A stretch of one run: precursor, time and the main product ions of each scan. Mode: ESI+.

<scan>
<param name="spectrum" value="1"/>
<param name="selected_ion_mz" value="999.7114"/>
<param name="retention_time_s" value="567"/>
<mz>589.337 629.361 630.373 725.481 741.453 743.467 749.496 851.588 869.575 871.586 909.614 910.603 997.697 999.724</mz>
<intensity>32 55 29 38 37 36 35 33 30 44 100 47 51 36</intensity>
</scan>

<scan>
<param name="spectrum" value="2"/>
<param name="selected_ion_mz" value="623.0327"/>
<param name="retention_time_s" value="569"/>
<mz>329.957 351.958 393.972 413.975 415.972 455.986 457.976 475.991 477.987 540.005 540.998 558.018 620.705 623.032</mz>
<intensity>5 7 17 8 11 15 6 21 33 71 7 28 100 73</intensity>
</scan>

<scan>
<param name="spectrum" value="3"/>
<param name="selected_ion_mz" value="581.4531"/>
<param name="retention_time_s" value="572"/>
<mz>268.308 282.278 295.300 300.328 301.212 301.331 302.220 302.334 303.227 324.352 352.393 578.657 579.484 579.651</mz>
<intensity>7 22 6 53 31 18 14 6 6 8 7 100 8 61</intensity>
</scan>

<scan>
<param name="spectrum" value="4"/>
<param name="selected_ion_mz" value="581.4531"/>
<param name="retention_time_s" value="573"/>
<mz>264.266 267.277 268.296 282.277 296.334 300.288 300.323 301.214 302.214 303.223 564.544 578.658 579.403 579.660</mz>
<intensity>14 7 13 16 7 8 41 31 11 9 6 100 7 60</intensity>
</scan>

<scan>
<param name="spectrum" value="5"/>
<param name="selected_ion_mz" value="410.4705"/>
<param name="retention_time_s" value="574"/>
<mz>158.187 198.191 202.127 226.257 259.066 268.296 284.337 324.328 325.333 368.389 394.431 408.414 408.456 410.471</mz>
<intensity>5 3 2 2 2 2 3 11 6 4 3 8 6 100</intensity>
</scan>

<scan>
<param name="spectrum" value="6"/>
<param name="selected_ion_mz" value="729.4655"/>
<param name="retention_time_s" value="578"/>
<mz>218.999 233.152 278.015 291.023 433.225 497.279 498.280 501.354 502.351 575.500 591.503 597.488 599.331 613.481</mz>
<intensity>10 22 22 14 11 100 29 29 9 12 11 12 18 16</intensity>
</scan>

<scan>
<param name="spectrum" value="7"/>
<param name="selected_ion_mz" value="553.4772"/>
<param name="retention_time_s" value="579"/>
<mz>109.104 254.250 272.297 282.275 282.315 283.285 296.329 297.339 356.387 534.557 550.627 551.359 551.619 553.477</mz>
<intensity>5 7 8 7 5 4 23 4 11 4 31 4 13 100</intensity>
</scan>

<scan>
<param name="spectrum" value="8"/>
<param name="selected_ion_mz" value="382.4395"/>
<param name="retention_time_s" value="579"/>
<mz>97.104 101.081 147.123 163.032 185.043 278.275 298.312 300.323 314.345 340.395 366.387 380.418 382.441</mz>
<intensity>3 3 3 3 2 2 4 3 2 3 2 21 100</intensity>
</scan>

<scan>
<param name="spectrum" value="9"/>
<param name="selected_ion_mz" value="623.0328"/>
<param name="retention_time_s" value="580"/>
<mz>268.298 300.326 331.953 393.968 413.975 415.971 455.985 475.994 477.989 540.007 541.006 558.018 620.706 623.032</mz>
<intensity>7 8 10 29 13 18 27 20 32 100 9 39 64 80</intensity>
</scan>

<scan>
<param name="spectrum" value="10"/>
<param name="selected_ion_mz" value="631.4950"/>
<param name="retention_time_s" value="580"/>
<mz>342.219 362.187 418.249 419.253 474.312 475.315 476.319 530.375 531.377 532.381 586.436 587.442 588.449</mz>
<intensity>2 5 21 6 100 31 6 70 29 5 38 19 3</intensity>
</scan>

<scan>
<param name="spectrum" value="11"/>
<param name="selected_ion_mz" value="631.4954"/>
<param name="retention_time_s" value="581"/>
<mz>282.162 362.191 418.249 419.252 474.313 475.316 476.318 530.375 531.381 532.380 586.439 587.437 588.443</mz>
<intensity>2 4 26 7 100 27 5 66 21 3 29 14 3</intensity>
</scan>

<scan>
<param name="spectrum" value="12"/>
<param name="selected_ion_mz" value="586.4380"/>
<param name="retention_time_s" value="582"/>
<mz>240.112 342.225 362.184 363.189 418.250 419.251 474.237 474.313 475.316 476.316 530.375 531.382 532.379 586.445</mz>
<intensity>3 4 24 6 60 11 4 100 45 7 34 13 3 7</intensity>
</scan>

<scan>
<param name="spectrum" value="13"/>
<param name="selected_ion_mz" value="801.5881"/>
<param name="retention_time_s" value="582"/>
<mz>195.101 335.220 365.158 461.355 489.356 505.345 561.379 672.490 713.497 714.502 715.505 783.583 784.577 801.587</mz>
<intensity>16 17 22 21 22 18 23 17 100 48 18 25 19 36</intensity>
</scan>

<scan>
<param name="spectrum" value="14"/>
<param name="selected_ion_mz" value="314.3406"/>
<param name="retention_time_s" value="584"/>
<mz>142.159 156.171 198.240 226.252 240.261 244.263 254.287 255.287 268.295 269.302 282.314 283.318 312.320 314.339</mz>
<intensity>7 5 5 20 4 13 5 4 8 8 100 36 4 24</intensity>
</scan>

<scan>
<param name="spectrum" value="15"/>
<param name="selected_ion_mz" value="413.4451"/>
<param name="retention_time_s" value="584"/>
<mz>95.088 282.311 284.326 295.320 296.298 297.272 300.333 368.387 369.390 370.397 382.400 394.429 410.468 411.472</mz>
<intensity>5 7 7 5 6 4 7 100 23 6 7 13 20 49</intensity>
</scan>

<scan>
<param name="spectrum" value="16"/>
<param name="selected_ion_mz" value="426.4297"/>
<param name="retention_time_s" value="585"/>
<mz>128.141 142.160 198.221 268.257 280.296 296.292 297.301 298.314 314.304 338.384 368.388 369.394 424.405 424.482</mz>
<intensity>11 10 9 10 20 56 18 31 11 16 100 27 15 55</intensity>
</scan>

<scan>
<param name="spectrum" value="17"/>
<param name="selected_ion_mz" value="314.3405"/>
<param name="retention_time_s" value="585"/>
<mz>114.127 142.161 156.174 170.188 184.209 212.234 226.252 240.271 244.264 254.283 268.298 282.314 283.319 314.341</mz>
<intensity>3 4 4 3 5 3 13 4 5 6 8 100 20 16</intensity>
</scan>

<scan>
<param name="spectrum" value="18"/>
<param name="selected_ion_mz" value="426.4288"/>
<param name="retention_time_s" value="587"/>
<mz>114.127 144.140 172.172 184.212 226.250 280.294 296.297 297.301 298.309 299.309 314.310 338.375 394.396 424.483</mz>
<intensity>11 18 9 13 19 38 29 14 37 11 11 14 10 100</intensity>
</scan>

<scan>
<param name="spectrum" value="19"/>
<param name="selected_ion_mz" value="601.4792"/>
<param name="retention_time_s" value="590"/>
<mz>108.090 124.088 138.133 175.150 195.095 245.188 283.316 317.205 318.208 326.359 498.069 558.026 599.533 601.478</mz>
<intensity>5 5 5 5 10 6 5 100 22 5 8 6 21 98</intensity>
</scan>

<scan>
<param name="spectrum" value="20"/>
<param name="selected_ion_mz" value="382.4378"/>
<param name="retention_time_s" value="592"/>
<mz>128.107 135.095 147.115 247.120 280.299 295.154 307.189 324.384 325.090 325.126 340.378 340.398 380.426 382.438</mz>
<intensity>2 2 2 2 2 2 2 2 2 2 2 2 23 100</intensity>
</scan>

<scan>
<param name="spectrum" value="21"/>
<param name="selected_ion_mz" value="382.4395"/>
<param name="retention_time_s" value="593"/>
<mz>109.098 179.177 243.181 310.347 338.377 380.422 382.437</mz>
<intensity>3 3 2 3 2 29 100</intensity>
</scan>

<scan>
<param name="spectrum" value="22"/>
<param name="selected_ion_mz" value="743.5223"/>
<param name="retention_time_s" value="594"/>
<mz>207.098 333.207 431.285 433.308 434.307 492.326 505.331 617.417 655.434 656.447 657.455 697.473 701.433 743.526</mz>
<intensity>6 11 8 100 29 7 11 16 21 6 10 9 7 6</intensity>
</scan>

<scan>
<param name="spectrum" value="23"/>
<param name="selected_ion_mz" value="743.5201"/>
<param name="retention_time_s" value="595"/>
<mz>247.129 333.206 335.221 431.291 433.305 434.310 492.318 505.333 614.427 655.429 656.435 657.451 701.425 743.516</mz>
<intensity>8 10 10 18 100 32 10 13 8 30 12 11 16 8</intensity>
</scan>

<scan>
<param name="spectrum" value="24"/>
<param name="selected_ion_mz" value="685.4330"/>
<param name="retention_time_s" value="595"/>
<mz>105.073 123.046 157.125 231.213 293.235 391.275 423.213 616.529 617.512 617.546 629.384 630.369 631.393 685.432</mz>
<intensity>4 4 3 4 3 4 9 31 4 7 15 11 4 100</intensity>
</scan>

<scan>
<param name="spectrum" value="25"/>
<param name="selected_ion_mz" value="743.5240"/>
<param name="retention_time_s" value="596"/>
<mz>333.197 335.219 377.319 431.287 433.306 434.310 490.306 505.323 614.438 615.402 616.441 655.423 701.427 743.524</mz>
<intensity>18 27 17 22 100 23 14 16 17 27 16 18 16 18</intensity>
</scan>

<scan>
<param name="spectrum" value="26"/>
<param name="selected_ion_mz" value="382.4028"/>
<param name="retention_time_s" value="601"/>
<mz>98.099 102.097 109.100 112.115 144.142 244.056 312.322 338.373 339.378 340.389 364.391 365.403 380.423 382.405</mz>
<intensity>3 2 2 2 2 1 4 2 1 1 3 2 18 100</intensity>
</scan>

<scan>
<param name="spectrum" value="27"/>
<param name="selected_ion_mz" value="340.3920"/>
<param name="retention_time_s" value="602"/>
<mz>173.097 179.106 201.122 268.074 277.258 281.271 296.298 311.171 338.345 338.383 340.392</mz>
<intensity>5 6 4 4 4 4 5 5 10 8 100</intensity>
</scan>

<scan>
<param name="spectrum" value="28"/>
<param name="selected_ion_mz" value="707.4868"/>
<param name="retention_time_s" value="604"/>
<mz>337.273 493.244 494.247 495.261 549.315 551.318 605.377 607.404 639.497 640.503 641.499 661.445 663.451 705.596</mz>
<intensity>9 21 8 12 19 10 17 7 100 56 16 10 6 8</intensity>
</scan>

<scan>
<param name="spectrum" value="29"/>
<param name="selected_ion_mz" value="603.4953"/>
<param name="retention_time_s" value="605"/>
<mz>145.097 161.133 173.094 188.091 207.098 267.267 284.322 292.226 319.229 323.328 340.395 435.297 600.520 603.495</mz>
<intensity>1 1 1 1 1 3 1 1 2 1 1 1 1 100</intensity>
</scan>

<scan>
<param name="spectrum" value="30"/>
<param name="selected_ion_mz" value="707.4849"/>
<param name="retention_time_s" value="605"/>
<mz>300.327 337.279 493.254 495.268 549.318 550.329 551.322 606.393 607.398 639.495 640.502 641.505 663.449 705.597</mz>
<intensity>11 12 12 17 10 9 17 13 9 100 50 11 8 43</intensity>
</scan>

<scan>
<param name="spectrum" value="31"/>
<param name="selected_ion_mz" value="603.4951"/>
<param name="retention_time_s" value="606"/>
<mz>164.923 172.120 207.096 267.268 277.240 281.095 282.316 319.221 323.325 350.377 377.336 601.476 601.516 603.493</mz>
<intensity>2 2 5 4 2 2 2 7 2 2 2 2 3 100</intensity>
</scan>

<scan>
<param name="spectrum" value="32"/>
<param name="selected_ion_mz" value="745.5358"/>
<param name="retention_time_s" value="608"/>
<mz>247.128 335.216 433.306 434.310 435.325 436.322 505.333 507.343 616.448 657.447 658.451 659.452 727.529 745.534</mz>
<intensity>6 17 100 23 18 4 6 6 5 43 14 7 7 10</intensity>
</scan>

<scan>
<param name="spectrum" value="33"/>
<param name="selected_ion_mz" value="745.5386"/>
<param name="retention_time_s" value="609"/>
<mz>247.129 335.219 336.224 433.306 434.310 435.317 492.319 493.319 505.327 657.449 658.454 659.455 727.523 745.541</mz>
<intensity>6 14 4 100 30 9 12 4 8 39 17 4 5 8</intensity>
</scan>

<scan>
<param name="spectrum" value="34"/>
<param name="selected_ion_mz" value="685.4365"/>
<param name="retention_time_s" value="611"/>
<mz>685.434</mz>
<intensity>100</intensity>
</scan>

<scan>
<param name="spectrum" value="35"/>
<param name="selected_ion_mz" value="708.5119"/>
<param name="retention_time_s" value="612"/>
<mz>439.201 440.207 495.265 496.269 497.271 551.328 552.331 553.335 607.389 608.394 609.398 663.454 664.456 665.459</mz>
<intensity>16 3 83 27 5 100 34 8 83 35 7 49 25 5</intensity>
</scan>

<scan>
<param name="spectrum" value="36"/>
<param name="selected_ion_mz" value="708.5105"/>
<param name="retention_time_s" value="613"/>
<mz>439.201 440.207 495.264 496.269 497.265 551.327 552.329 553.334 607.391 608.392 609.397 663.453 664.457 665.460</mz>
<intensity>17 6 100 25 6 99 35 9 76 31 5 35 19 5</intensity>
</scan>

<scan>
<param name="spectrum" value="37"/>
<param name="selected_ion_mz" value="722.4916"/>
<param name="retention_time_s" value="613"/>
<mz>439.203 495.263 496.268 497.270 551.325 552.330 607.391 608.393 609.400 663.455 664.454 665.454 685.433 686.439</mz>
<intensity>10 58 19 5 53 24 39 18 5 16 10 4 100 5</intensity>
</scan>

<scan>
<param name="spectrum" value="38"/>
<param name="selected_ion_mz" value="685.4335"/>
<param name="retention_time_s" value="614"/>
<mz>685.283 685.433</mz>
<intensity>1 100</intensity>
</scan>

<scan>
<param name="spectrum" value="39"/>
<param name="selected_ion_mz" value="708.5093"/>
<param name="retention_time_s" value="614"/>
<mz>383.139 439.202 440.210 495.264 496.268 497.277 551.328 552.328 553.335 607.387 608.391 609.396 663.453 664.457</mz>
<intensity>3 21 6 100 32 4 97 47 6 82 29 7 49 19</intensity>
</scan>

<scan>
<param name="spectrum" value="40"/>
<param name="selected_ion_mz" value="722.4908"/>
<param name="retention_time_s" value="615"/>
<mz>439.198 440.199 495.263 496.268 497.266 551.326 552.330 553.327 607.387 608.395 663.451 664.454 685.434 686.436</mz>
<intensity>17 5 73 19 4 89 27 6 54 27 27 12 100 4</intensity>
</scan>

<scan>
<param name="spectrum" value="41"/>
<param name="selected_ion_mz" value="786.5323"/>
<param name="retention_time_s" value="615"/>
<mz>122.096 123.093 124.088 125.071 125.086 126.090 495.266 496.278 551.326 552.327 607.388 608.399 663.461 664.446</mz>
<intensity>14 25 100 7 12 6 29 10 43 8 31 16 16 6</intensity>
</scan>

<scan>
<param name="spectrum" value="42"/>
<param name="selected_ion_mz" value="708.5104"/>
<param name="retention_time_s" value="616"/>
<mz>439.200 440.203 495.264 496.269 497.271 551.327 552.331 553.334 607.390 608.392 609.398 663.452 664.456 665.460</mz>
<intensity>18 4 88 26 4 100 36 5 80 31 8 49 25 4</intensity>
</scan>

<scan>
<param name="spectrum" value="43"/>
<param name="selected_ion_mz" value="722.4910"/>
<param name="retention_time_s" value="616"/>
<mz>439.201 495.263 496.268 497.272 551.326 552.330 553.334 607.390 608.392 609.394 663.449 664.455 685.435 686.438</mz>
<intensity>12 43 15 3 40 14 3 27 11 2 15 6 100 4</intensity>
</scan>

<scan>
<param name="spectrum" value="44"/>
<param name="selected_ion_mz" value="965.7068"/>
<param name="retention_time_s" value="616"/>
<mz>317.209 335.218 613.414 653.473 669.461 725.507 748.530 749.519 765.532 766.527 836.619 877.617 878.616 965.705</mz>
<intensity>51 35 33 48 31 60 53 32 54 32 41 100 36 49</intensity>
</scan>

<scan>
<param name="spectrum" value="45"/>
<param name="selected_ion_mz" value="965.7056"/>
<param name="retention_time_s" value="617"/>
<mz>335.218 573.370 613.400 724.518 725.501 749.495 750.502 765.528 819.575 837.594 838.593 877.616 878.624 965.709</mz>
<intensity>85 48 63 50 55 98 64 39 54 71 38 100 55 59</intensity>
</scan>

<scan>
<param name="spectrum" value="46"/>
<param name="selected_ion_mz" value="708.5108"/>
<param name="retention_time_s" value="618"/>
<mz>383.139 439.203 440.206 495.265 496.268 497.271 551.326 552.331 553.334 607.389 608.392 609.396 663.452 664.456</mz>
<intensity>5 23 5 100 30 5 96 34 9 75 29 6 43 17</intensity>
</scan>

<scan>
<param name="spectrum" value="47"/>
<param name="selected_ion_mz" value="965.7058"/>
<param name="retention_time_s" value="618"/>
<mz>525.353 685.463 725.505 749.494 750.501 751.503 819.574 820.582 837.586 838.586 839.593 877.626 878.618 965.710</mz>
<intensity>29 31 25 100 60 22 43 28 96 72 21 40 28 39</intensity>
</scan>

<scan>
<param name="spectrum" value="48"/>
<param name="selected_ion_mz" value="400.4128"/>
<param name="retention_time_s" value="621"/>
<mz>105.075 114.131 199.150 215.072 226.249 268.299 282.314 283.318 284.328 296.337 300.326 311.291 344.348 345.358</mz>
<intensity>4 5 4 4 4 5 100 31 21 5 16 5 46 7</intensity>
</scan>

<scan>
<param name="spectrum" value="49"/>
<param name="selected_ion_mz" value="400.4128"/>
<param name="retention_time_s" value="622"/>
<mz>116.110 198.221 282.314 283.316 284.327 295.807 300.320 301.326 324.367 344.348 345.353 398.432</mz>
<intensity>5 5 100 14 9 4 11 8 4 44 14 6</intensity>
</scan>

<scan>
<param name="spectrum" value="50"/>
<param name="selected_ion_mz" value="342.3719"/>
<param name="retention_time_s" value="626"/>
<mz>100.112 156.174 184.209 198.228 254.246 254.283 255.288 256.293 272.296 273.299 282.315 283.317 310.345 340.390</mz>
<intensity>3 3 4 7 4 100 30 8 51 15 14 7 10 34</intensity>
</scan>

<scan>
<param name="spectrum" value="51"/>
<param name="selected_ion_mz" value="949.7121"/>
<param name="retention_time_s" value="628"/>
<mz>237.074 335.216 638.479 696.498 780.589 809.597 820.612 831.612 861.623 862.630 863.627 931.703 932.696 949.724</mz>
<intensity>21 21 18 23 20 20 20 22 88 60 19 41 30 100</intensity>
</scan>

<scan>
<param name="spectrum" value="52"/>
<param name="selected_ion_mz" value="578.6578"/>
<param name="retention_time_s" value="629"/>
<mz>97.106 175.019 270.319 282.276 282.310 284.331 296.332 300.325 324.361 338.386 352.398 562.632 576.636 578.658</mz>
<intensity>4 5 7 10 5 9 8 53 7 7 10 5 7 100</intensity>
</scan>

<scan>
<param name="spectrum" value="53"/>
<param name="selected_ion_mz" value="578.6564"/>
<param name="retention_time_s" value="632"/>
<mz>205.014 270.312 282.270 296.330 298.308 300.325 301.335 324.364 325.369 326.377 338.375 352.385 576.633 578.660</mz>
<intensity>5 8 5 11 4 58 7 9 6 9 7 6 12 100</intensity>
</scan>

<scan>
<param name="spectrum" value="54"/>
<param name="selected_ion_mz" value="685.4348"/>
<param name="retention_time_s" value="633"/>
<mz>191.037 193.071 313.265 337.270 359.255 403.232 453.464 515.483 611.475 615.498 616.498 617.506 685.438</mz>
<intensity>2 2 3 2 2 2 2 3 2 59 34 6 100</intensity>
</scan>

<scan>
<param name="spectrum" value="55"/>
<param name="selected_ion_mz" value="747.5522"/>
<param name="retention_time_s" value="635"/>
<mz>307.166 333.201 334.207 433.308 434.312 449.272 492.324 493.324 505.328 506.335 510.334 523.331 524.325 617.415</mz>
<intensity>10 15 6 100 36 6 30 16 16 12 7 6 7 7</intensity>
</scan>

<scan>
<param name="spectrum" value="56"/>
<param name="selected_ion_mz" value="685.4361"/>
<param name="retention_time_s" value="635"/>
<mz>183.100 249.126 333.161 399.344 596.998 615.495 616.498 618.501 618.590 631.534 685.440</mz>
<intensity>4 4 3 4 4 20 16 3 3 3 100</intensity>
</scan>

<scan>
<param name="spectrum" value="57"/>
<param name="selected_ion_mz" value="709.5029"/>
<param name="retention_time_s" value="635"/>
<mz>300.319 337.282 359.251 495.261 496.259 551.326 552.330 607.382 608.398 641.514 642.518 643.533 663.448 664.447</mz>
<intensity>13 11 15 74 18 41 20 57 19 100 32 18 43 20</intensity>
</scan>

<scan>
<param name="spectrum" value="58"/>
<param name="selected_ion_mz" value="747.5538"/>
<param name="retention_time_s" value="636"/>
<mz>307.162 333.205 433.304 434.309 435.310 492.324 505.326 506.331 519.345 524.312 617.414 618.423 619.429 747.558</mz>
<intensity>4 5 100 42 6 10 14 6 4 6 47 23 5 17</intensity>
</scan>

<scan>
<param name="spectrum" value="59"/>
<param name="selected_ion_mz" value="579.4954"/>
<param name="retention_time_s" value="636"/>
<mz>135.115 177.054 268.302 282.317 284.328 299.307 300.324 301.338 324.357 326.380 352.389 576.645 577.645 579.495</mz>
<intensity>3 4 5 5 7 3 36 6 4 4 3 8 5 100</intensity>
</scan>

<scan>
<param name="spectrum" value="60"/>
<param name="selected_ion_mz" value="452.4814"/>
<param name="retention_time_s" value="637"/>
<mz>138.131 200.200 201.206 228.233 296.297 310.285 339.369 354.393 368.382 422.438 434.467 450.476 450.503 452.479</mz>
<intensity>5 29 6 10 6 6 5 9 6 11 17 5 8 100</intensity>
</scan>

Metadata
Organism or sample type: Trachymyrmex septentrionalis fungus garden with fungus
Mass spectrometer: maXis
Run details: method: C18 reverse phase, ESI positive, maXis Q-TOF; material: fungus garden; strain: JKS1884; extract: dichloromethane-methanol 2:1
Study: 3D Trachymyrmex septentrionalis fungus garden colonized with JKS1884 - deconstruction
